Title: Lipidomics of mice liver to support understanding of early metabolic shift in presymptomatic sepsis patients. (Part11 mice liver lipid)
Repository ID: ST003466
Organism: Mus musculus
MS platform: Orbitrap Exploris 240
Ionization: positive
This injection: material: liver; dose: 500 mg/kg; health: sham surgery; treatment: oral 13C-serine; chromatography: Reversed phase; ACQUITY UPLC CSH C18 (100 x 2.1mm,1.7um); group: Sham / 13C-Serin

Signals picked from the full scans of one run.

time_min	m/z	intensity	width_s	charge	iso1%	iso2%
13.11	897.664	1.3e5	7	-	-	-
13.12	781.950	2.5e5	3	-	-	-
13.12	868.644	2.2e5	6	-	-	-
13.12	731.536	2.0e5	5	-	-	-
13.12	668.611	2.0e5	5	-	-	-
13.12	936.569	1.5e5	8	-	-	-
13.13	667.176	7.6e5	5	1	67	50
13.13	755.221	3.9e5	5	-	-	-
13.13	875.651	3.9e5	3	-	-	-
13.13	813.436	3.1e5	5	-	-	-
13.13	777.070	3.1e5	4	-	-	-
13.13	756.555	2.4e5	5	-	-	-
13.13	822.601	2.3e5	5	-	-	-
13.13	837.289	2.2e5	3	-	-	-
13.13	685.435	2.2e5	9	-	-	-
13.13	750.676	1.5e5	3	-	-	-
13.14	757.226	5.9e5	5	-	-	-
13.14	846.230	4.3e5	6	-	-	-
13.14	732.541	4.0e5	4	-	-	-
13.14	789.578	3.8e5	6	-	-	-
13.14	368.425	2.4e5	6	-	-	-
13.15	778.576	4.2e5	4	-	-	-
13.15	861.631	3.7e5	6	-	-	-
13.15	857.839	3.6e5	4	-	-	-
13.15	769.898	3.3e5	4	-	-	-
13.15	672.556	2.8e5	3	-	-	-
13.17	1234.018	1.0e6	3	1	72	-
13.17	820.600	6.2e5	3	-	-	-
13.17	288.922	5.5e5	131	-	-	-
13.17	695.515	4.6e5	4	-	-	-
13.17	840.650	4.5e5	6	-	-	-
13.17	743.298	4.0e5	6	-	-	-
13.18	778.071	1.5e6	3	-	-	-
13.18	1113.334	1.3e6	6	-	-	-
13.18	790.831	9.2e5	6	-	-	-
13.18	769.564	8.7e5	14	-	-	-
13.18	759.567	8.6e5	4	-	-	-
13.18	833.109	7.9e5	6	-	-	-
13.18	785.076	7.6e5	8	-	-	-
13.18	796.084	7.0e5	3	-	-	-
